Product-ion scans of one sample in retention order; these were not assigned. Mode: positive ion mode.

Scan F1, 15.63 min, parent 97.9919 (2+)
56.9657[100];
77.7401[10];
77.7613[9];
77.7732[6]

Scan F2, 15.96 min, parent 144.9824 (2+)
62.9297[52];
67.0458[16];
77.7150[24];
77.7254[37];
77.7306[34];
77.7406[100];
77.7504[29];
77.7633[96];
77.7702[41];
77.7755[43];
77.7915[17];
84.1175[15];
97.4521[16];
121.4202[31];
121.4407[54];
121.4593[85];
121.4697[34];
121.4792[38];
121.4894[60];
121.5036[77];
121.5144[26];
121.5185[32];
121.5280[49];
121.5430[23];
121.9665[94];
146.7698[17]

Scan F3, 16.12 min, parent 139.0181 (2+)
55.4171[14];
74.1593[15];
77.7052[17];
77.7178[20];
77.7247[30];
77.7299[31];
77.7365[52];
77.7419[27];
77.7490[34];
77.7583[28];
77.7637[60];
77.7680[19];
77.7730[57];
77.7829[23];
82.5903[14];
93.4736[15];
97.1458[14];
109.5040[19];
121.4162[17];
121.4400[45];
121.4545[26];
121.4633[100];
121.4776[31];
121.4871[69];
121.5068[97];
121.5244[31];
121.5332[21];
121.5544[14]

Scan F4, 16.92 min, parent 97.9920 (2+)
56.9657[100];
77.7282[5];
77.7365[5];
77.7627[8];
77.7739[5]

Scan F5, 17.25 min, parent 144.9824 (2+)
62.9299[43];
77.7137[14];
77.7261[31];
77.7307[14];
77.7387[88];
77.7466[21];
77.7511[33];
77.7566[21];
77.7610[88];
77.7718[42];
77.7826[19];
84.4990[13];
93.4692[18];
101.9681[14];
105.2227[18];
106.1251[14];
119.6879[14];
121.4374[33];
121.4622[100];
121.4768[27];
121.4873[70];
121.4961[26];
121.5057[92];
121.5265[32];
121.5673[15];
121.9663[79];
158.1529[14]

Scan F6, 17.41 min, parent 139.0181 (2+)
54.0028[16];
54.0060[20];
77.6939[16];
77.7052[19];
77.7163[31];
77.7275[54];
77.7378[98];
77.7488[30];
77.7564[43];
77.7621[80];
77.7649[21];
77.7696[40];
77.7749[32];
86.9637[19];
91.2111[16];
93.4728[20];
111.0551[19];
121.3995[20];
121.4211[22];
121.4330[37];
121.4425[35];
121.4635[100];
121.4828[93];
121.4998[58];
121.5100[33];
121.5167[33];
121.5257[56];
135.8424[19]

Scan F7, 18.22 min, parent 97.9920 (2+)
56.9657[100];
77.7277[5];
77.7390[8];
77.7614[8];
77.7708[5]

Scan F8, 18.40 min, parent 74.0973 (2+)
50.2604[4];
53.9795[4];
57.0457[4];
58.0658[3];
58.3287[3];
68.5819[3];
74.0972[100];
77.6934[4];
77.7154[7];
77.7205[3];
77.7236[6];
77.7286[9];
77.7355[13];
77.7488[6];
77.7585[18];
77.7683[8];
77.7736[7];
77.7844[4];
77.7954[4];
92.4555[3];
93.4749[3]

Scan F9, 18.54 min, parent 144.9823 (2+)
62.9299[60];
74.5161[22];
77.7124[28];
77.7230[39];
77.7279[26];
77.7334[52];
77.7390[59];
77.7532[37];
77.7579[88];
77.7661[68];
77.7704[34];
77.7751[22];
77.7796[22];
121.4037[21];
121.4129[34];
121.4243[23];
121.4339[41];
121.4440[21];
121.4545[75];
121.4652[36];
121.4764[38];
121.4859[29];
121.4920[66];
121.5018[100];
121.5186[36];
121.5275[26];
121.9663[85];
153.7701[18]

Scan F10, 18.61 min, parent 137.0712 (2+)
73.8315[7];
77.7042[9];
77.7146[12];
77.7241[19];
77.7339[18];
77.7396[27];
77.7493[12];
77.7565[16];
77.7619[26];
77.7642[21];
77.7691[13];
77.7736[11];
77.7763[8];
94.0658[37];
110.0610[9];
121.4124[7];
121.4209[10];
121.4316[8];
121.4407[15];
121.4512[8];
121.4603[41];
121.4791[24];
121.4888[10];
121.4945[19];
121.5039[39];
121.5178[14];
121.5268[19];
137.0711[100]

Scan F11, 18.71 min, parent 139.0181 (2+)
50.9397[14];
54.0015[17];
58.7551[15];
77.7159[25];
77.7276[52];
77.7387[80];
77.7443[38];
77.7499[34];
77.7551[29];
77.7590[70];
77.7645[66];
77.7729[46];
86.8783[18];
104.7835[19];
121.4383[54];
121.4615[100];
121.4702[29];
121.4827[74];
121.4937[77];
121.5010[32];
121.5106[58];
121.5270[57]

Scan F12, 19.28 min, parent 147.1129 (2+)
53.7547[13];
53.9141[12];
55.9270[14];
57.1911[12];
74.5815[14];
77.4122[13];
77.7176[20];
77.7280[48];
77.7386[88];
77.7479[30];
77.7525[17];
77.7604[76];
77.7732[48];
77.7814[13];
77.7944[15];
78.6519[12];
84.0815[45];
86.9628[16];
121.4111[24];
121.4211[19];
121.4333[14];
121.4421[32];
121.4624[100];
121.4808[57];
121.5066[97];
121.5306[39];
121.5717[13]

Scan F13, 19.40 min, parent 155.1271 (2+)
77.7168[7];
77.7280[15];
77.7388[21];
77.7498[8];
77.7581[7];
77.7635[18];
77.7714[13];
77.7859[5];
90.0952[100];
93.4758[6];
100.0767[5];
121.4179[5];
121.4397[11];
121.4607[24];
121.4820[19];
121.4925[9];
121.5072[26];
121.5175[5];
121.5341[6];
137.1036[38];
155.1271[5]

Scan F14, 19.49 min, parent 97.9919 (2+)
56.9657[100];
77.7254[6];
77.7369[9];
77.7577[7];
77.7723[6]

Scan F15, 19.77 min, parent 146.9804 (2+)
56.8796[19];
64.9279[24];
67.9923[17];
69.2925[16];
77.7170[30];
77.7288[62];
77.7402[91];
77.7464[37];
77.7518[50];
77.7604[74];
77.7659[38];
77.7745[50];
84.0817[41];
85.1151[18];
93.4713[20];
96.8615[17];
121.4389[35];
121.4521[26];
121.4603[91];
121.4711[30];
121.4829[100];
121.4940[70];
121.5108[95];
121.5282[36];
121.5592[19];
123.9644[47];
149.8978[17];
157.1198[18]

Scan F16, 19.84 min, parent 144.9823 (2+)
62.9298[44];
71.3047[13];
77.7145[24];
77.7238[27];
77.7294[40];
77.7382[70];
77.7431[14];
77.7481[16];
77.7597[72];
77.7650[23];
77.7719[66];
77.7763[14];
77.7836[12];
93.4735[16];
121.4192[16];
121.4381[51];
121.4560[44];
121.4673[40];
121.4768[16];
121.4854[53];
121.5088[70];
121.5209[25];
121.5317[22];
121.9665[100]

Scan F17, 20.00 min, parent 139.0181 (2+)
51.1330[14];
53.9994[17];
55.1747[16];
69.9460[13];
77.7050[18];
77.7147[26];
77.7287[60];
77.7371[68];
77.7511[29];
77.7633[85];
77.7747[53];
77.7814[19];
87.0583[17];
113.5635[16];
121.3963[16];
121.4169[18];
121.4442[26];
121.4627[100];
121.4791[29];
121.4891[57];
121.5012[31];
121.5122[71];
121.5245[22];
121.5330[24];
126.1471[16]

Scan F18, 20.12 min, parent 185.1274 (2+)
64.0509[36];
75.0765[100];
77.7144[6];
77.7185[6];
77.7263[12];
77.7340[8];
77.7384[24];
77.7441[9];
77.7515[10];
77.7606[28];
77.7662[10];
77.7757[11];
84.6404[6];
121.4224[7];
121.4380[10];
121.4615[31];
121.4716[6];
121.4763[7];
121.4862[26];
121.4968[8];
121.5051[30];
121.5169[9];
121.5257[7];
121.5339[6];
122.0848[49];
138.1054[16];
167.1034[19];
185.1273[99]

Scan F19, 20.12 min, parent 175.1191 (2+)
60.0565[35];
70.0660[100];
76.6937[7];
77.7148[11];
77.7268[20];
77.7346[12];
77.7388[35];
77.7517[7];
77.7619[37];
77.7675[12];
77.7717[14];
77.7765[13];
77.8069[7];
87.5249[8];
116.0710[39];
121.3432[7];
121.4433[19];
121.4566[16];
121.4676[26];
121.4809[22];
121.4914[13];
121.5010[9];
121.5115[31];
121.5297[21];
130.0975[15];
156.6769[7];
158.0928[10];
175.1190[76]

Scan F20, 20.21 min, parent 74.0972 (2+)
57.0455[4];
66.3000[3];
71.7149[4];
74.0973[100];
77.7116[4];
77.7158[4];
77.7259[11];
77.7351[19];
77.7435[5];
77.7500[5];
77.7564[12];
77.7623[8];
77.7684[12];
77.7805[5];
77.8198[4];
89.7802[3]

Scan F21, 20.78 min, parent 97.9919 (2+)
56.9656[100];
77.7259[6];
77.7392[9];
77.7628[7];
77.7730[6]

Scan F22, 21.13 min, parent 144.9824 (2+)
62.9299[51];
77.7101[20];
77.7153[40];
77.7259[33];
77.7309[35];
77.7362[30];
77.7415[66];
77.7514[26];
77.7560[24];
77.7599[53];
77.7652[23];
77.7682[46];
77.7729[59];
77.7811[24];
93.4658[22];
121.4071[21];
121.4177[24];
121.4383[45];
121.4583[72];
121.4687[27];
121.4894[45];
121.4969[45];
121.5051[88];
121.5146[23];
121.5208[33];
121.5309[50];
121.9666[100];
157.4402[18]

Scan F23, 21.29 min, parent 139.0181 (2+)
58.1224[16];
66.5691[20];
76.5945[18];
77.7150[38];
77.7277[67];
77.7399[71];
77.7531[30];
77.7611[100];
77.7673[34];
77.7712[65];
77.7767[26];
80.7254[18];
81.5326[17];
82.6750[17];
115.4388[20];
121.4177[35];
121.4420[41];
121.4555[48];
121.4663[54];
121.4791[66];
121.4907[53];
121.5094[79];
121.5272[62];
136.1171[18]

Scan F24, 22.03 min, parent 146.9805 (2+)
64.9280[24];
72.7228[14];
73.9734[15];
77.7128[20];
77.7248[52];
77.7298[20];
77.7371[90];
77.7418[15];
77.7497[24];
77.7595[90];
77.7690[48];
77.7792[20];
121.4133[22];
121.4382[54];
121.4475[15];
121.4625[89];
121.4763[26];
121.4865[49];
121.5059[100];
121.5245[45];
121.5456[16];
123.9650[34]

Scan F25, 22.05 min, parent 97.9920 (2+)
56.9657[100];
77.7363[8];
77.7579[6];
77.7638[4];
77.7729[4]

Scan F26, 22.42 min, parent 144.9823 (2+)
62.0808[14];
62.9299[49];
67.4322[14];
77.7039[16];
77.7162[18];
77.7289[41];
77.7337[25];
77.7353[26];
77.7408[53];
77.7448[20];
77.7488[15];
77.7526[27];
77.7626[73];
77.7716[53];
86.9605[15];
106.2678[12];
107.1092[13];
121.4260[14];
121.4397[49];
121.4499[16];
121.4635[87];
121.4724[19];
121.4873[53];
121.5067[100];
121.5240[27];
121.5344[27];
121.9667[81]

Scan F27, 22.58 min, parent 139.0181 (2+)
56.1644[17];
66.4464[19];
68.6614[15];
77.7148[23];
77.7271[32];
77.7338[35];
77.7392[73];
77.7513[32];
77.7607[79];
77.7699[53];
77.7744[25];
83.1363[16];
93.4677[26];
121.4344[34];
121.4563[100];
121.4669[27];
121.4817[83];
121.4899[30];
121.4986[43];
121.5096[60];
121.5271[46]

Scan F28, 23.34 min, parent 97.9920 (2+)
56.9657[100];
77.7247[5];
77.7345[6];
77.7401[4];
77.7575[7];
77.7654[5];
77.7702[6]

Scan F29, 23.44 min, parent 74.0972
53.9981[7];
54.0039[4];
57.0456[7];
60.0038[4];
74.0972[100]

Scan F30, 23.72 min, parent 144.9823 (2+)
53.9843[15];
62.9297[51];
65.2996[14];
77.7132[21];
77.7208[18];
77.7252[41];
77.7329[35];
77.7374[75];
77.7442[18];
77.7506[25];
77.7554[20];
77.7603[86];
77.7695[34];
77.7749[27];
77.7845[15];
93.4650[15];
93.5313[18];
121.4144[19];
121.4292[19];
121.4382[52];
121.4524[31];
121.4624[94];
121.4763[27];
121.4879[56];
121.4968[29];
121.5045[100];
121.5244[51];
121.9664[68]

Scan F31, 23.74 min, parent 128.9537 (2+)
51.4957[18];
62.9828[24];
63.4919[16];
77.4603[16];
77.7140[23];
77.7218[22];
77.7261[45];
77.7388[85];
77.7452[33];
77.7519[53];
77.7608[100];
77.7660[24];
77.7702[50];
77.7762[20];
84.0816[38];
90.0458[16];
90.7908[19];
112.1125[53];
121.4324[28];
121.4555[68];
121.4670[37];
121.4796[98];
121.4913[43];
121.4989[61];
121.5101[52];
121.5273[34];
128.9538[58];
131.7796[19]

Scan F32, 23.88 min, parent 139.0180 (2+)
55.0988[16];
55.4444[15];
77.7122[27];
77.7231[38];
77.7296[26];
77.7337[60];
77.7393[52];
77.7450[23];
77.7502[40];
77.7583[95];
77.7637[37];
77.7718[49];
83.3967[17];
103.0674[16];
121.4320[36];
121.4406[17];
121.4453[19];
121.4528[49];
121.4640[63];
121.4744[43];
121.4852[72];
121.5007[100];
121.5114[32];
121.5268[47]

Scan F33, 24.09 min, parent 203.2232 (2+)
58.0660[8];
77.7372[8];
77.7616[4];
77.7722[5];
84.0815[39];
112.1125[66];
121.4371[5];
121.4637[5];
121.4791[6];
121.5001[7];
129.1388[100];
203.2231[18]

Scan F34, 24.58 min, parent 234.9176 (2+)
77.7377[8];
77.7626[4];
121.4374[5];
121.4643[7];
121.4805[6];
121.5021[9];
128.9538[100]

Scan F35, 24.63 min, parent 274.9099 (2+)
77.7368[6];
77.7578[4];
121.4559[5];
121.4850[5];
121.5083[5];
128.9537[100];
234.9176[8];
274.9102[8]

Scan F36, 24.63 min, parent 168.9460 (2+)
60.5958[5];
67.4319[5];
77.7122[6];
77.7222[8];
77.7275[12];
77.7318[12];
77.7377[26];
77.7614[20];
77.7686[17];
77.7819[7];
93.4663[7];
121.4145[7];
121.4347[15];
121.4439[6];
121.4541[24];
121.4657[15];
121.4743[8];
121.4855[10];
121.5007[31];
121.5172[8];
121.5262[16];
128.9538[100];
129.4831[5];
139.3152[5];
179.7406[5]

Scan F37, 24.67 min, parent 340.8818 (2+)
62.9826[4];
77.7603[4];
121.4559[5];
121.4798[4];
128.9538[100];
210.7345[4];
234.9180[15];
340.8823[41];
358.8931[6]

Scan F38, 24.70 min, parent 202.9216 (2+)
58.0660[5];
77.7269[6];
77.7406[6];
77.7608[9];
77.7711[6];
84.0815[29];
112.1125[59];
121.4382[5];
121.4647[9];
121.4808[7];
121.5024[10];
128.9538[65];
129.1389[100];
202.9218[5]

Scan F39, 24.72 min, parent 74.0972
64.2796[4];
74.0973[100]

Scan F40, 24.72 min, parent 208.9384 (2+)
77.7329[5];
77.7388[7];
77.7569[7];
77.7707[6];
121.4386[5];
121.4593[11];
121.4795[8];
121.5060[9];
128.9537[100]

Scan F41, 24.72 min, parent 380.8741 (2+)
62.9825[5];
77.7259[6];
77.7379[4];
77.7547[5];
77.7605[5];
77.7705[6];
121.4546[8];
121.4797[8];
121.4983[10];
128.9538[100];
211.0564[6];
234.9183[10];
340.8822[42];
358.8935[5];
380.8748[62];
398.8865[8]

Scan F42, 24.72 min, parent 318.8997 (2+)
53.9787[15];
55.4655[17];
58.3739[15];
77.7121[19];
77.7165[25];
77.7252[57];
77.7337[35];
77.7393[66];
77.7477[24];
77.7593[93];
77.7699[72];
77.7745[22];
77.7814[22];
77.7931[17];
78.1553[15];
85.7276[17];
121.4353[50];
121.4623[100];
121.4784[58];
121.5006[94];
121.5220[53];
121.5311[22];
128.9535[66];
138.2229[21];
214.1131[18];
214.1320[31];
274.9080[28];
282.7328[20]

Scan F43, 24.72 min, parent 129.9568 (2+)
55.5357[13];
60.3312[14];
62.9824[19];
77.7131[22];
77.7172[18];
77.7260[56];
77.7335[28];
77.7390[57];
77.7574[66];
77.7670[57];
77.7731[33];
77.7780[22];
121.3731[14];
121.4169[28];
121.4331[33];
121.4429[37];
121.4598[94];
121.4841[67];
121.4931[28];
121.5034[100];
121.5135[31];
121.5247[41];
129.9572[73];
137.6652[18]

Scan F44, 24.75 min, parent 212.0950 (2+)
58.0660[5];
69.2011[2];
72.0815[4];
77.7151[4];
77.7247[5];
77.7336[4];
77.7388[3];
77.7418[2];
77.7495[3];
77.7547[3];
77.7602[8];
77.7670[3];
77.7716[6];
90.0918[5];
121.4143[3];
121.4329[3];
121.4413[2];
121.4586[10];
121.4774[5];
121.4887[3];
121.5007[9];
121.5146[2];
121.5233[6];
123.0112[4];
204.9537[2];
209.6730[3];
209.6969[10];
212.0952[100]

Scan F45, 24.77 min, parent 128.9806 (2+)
53.9775[7];
53.9851[7];
61.9748[13];
62.9826[100];
74.4992[7];
77.7236[17];
77.7319[10];
77.7365[35];
77.7443[6];
77.7499[15];
77.7552[10];
77.7598[36];
77.7658[16];
77.7702[14];
77.7765[9];
91.5846[6];
98.7159[6];
121.4152[7];
121.4318[14];
121.4563[32];
121.4816[36];
121.4935[14];
121.5018[33];
121.5145[20];
121.5310[10]

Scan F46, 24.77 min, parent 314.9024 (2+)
62.9826[4];
77.7263[7];
77.7347[11];
77.7555[7];
77.7609[15];
77.7673[4];
77.7721[10];
121.4330[5];
121.4426[6];
121.4592[19];
121.4763[9];
121.4881[8];
121.4992[13];
121.5100[6];
121.5139[5];
128.9538[100];
214.1855[6];
234.9176[15];
274.9101[48];
314.9034[30]

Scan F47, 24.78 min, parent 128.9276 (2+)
61.9748[14];
62.9826[100];
121.5019[5]

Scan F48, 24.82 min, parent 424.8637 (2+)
53.0854[7];
57.7479[8];
65.9552[7];
72.9430[7];
73.8854[7];
77.7156[14];
77.7292[16];
77.7373[37];
77.7428[15];
77.7509[22];
77.7616[44];
77.7729[28];
77.7846[8];
121.4188[9];
121.4354[17];
121.4444[14];
121.4622[49];
121.4782[15];
121.4888[32];
121.5101[41];
121.5309[22];
128.9536[100];
211.3891[36];
265.3834[7];
324.8255[7];
340.8830[20];
380.8745[60];
398.8880[9]

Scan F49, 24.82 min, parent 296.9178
77.7266[39];
77.7310[21];
77.7362[69];
77.7441[25];
77.7514[22];
77.7579[70];
77.7699[50];
121.4328[32];
121.4508[28];
121.4615[80];
121.4816[67];
121.4950[26];
121.5036[100];
121.5271[33];
140.0549[15];
211.3661[36];
211.3906[33]

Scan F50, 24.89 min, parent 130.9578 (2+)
50.1229[15];
53.9865[14];
53.9976[18];
62.9828[24];
72.9705[15];
75.8578[17];
77.7234[45];
77.7339[54];
77.7393[26];
77.7589[100];
77.7719[49];
77.7803[21];
77.7938[17];
81.3962[14];
82.9130[15];
86.9635[15];
88.3392[14];
94.6019[15];
104.0745[16];
121.4404[29];
121.4512[29];
121.4620[74];
121.4830[60];
121.4985[80];
121.5095[34];
121.5246[44];
130.9582[47]

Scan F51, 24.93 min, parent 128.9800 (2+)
61.9747[16];
62.9826[100];
65.2659[5];
69.1955[4];
77.7019[6];
77.7151[4];
77.7240[10];
77.7326[8];
77.7376[24];
77.7527[7];
77.7566[13];
77.7635[17];
77.7680[8];
77.7733[9];
77.7795[7];
90.5330[4];
121.4399[14];
121.4552[20];
121.4661[9];
121.4734[5];
121.4826[17];
121.4948[8];
121.5030[28];
121.5160[9];
121.5250[14];
131.8077[4]

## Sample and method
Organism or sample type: Homo sapiens
Mass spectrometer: Thermo Q Exactive HF hybrid Orbitrap
Material: cultured PDAC cells
Treatment: DON (6-diazo-5-oxo-L-norleucine)
This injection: chromatography: HILIC; WatersTM CSH-C18 (2.1 x100 mm, 1.7 μm)
Data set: Targeting Pancreatic Cancer Metabolic Dependencies through Glutamine Antagonism (Lipidomics-human)
Repository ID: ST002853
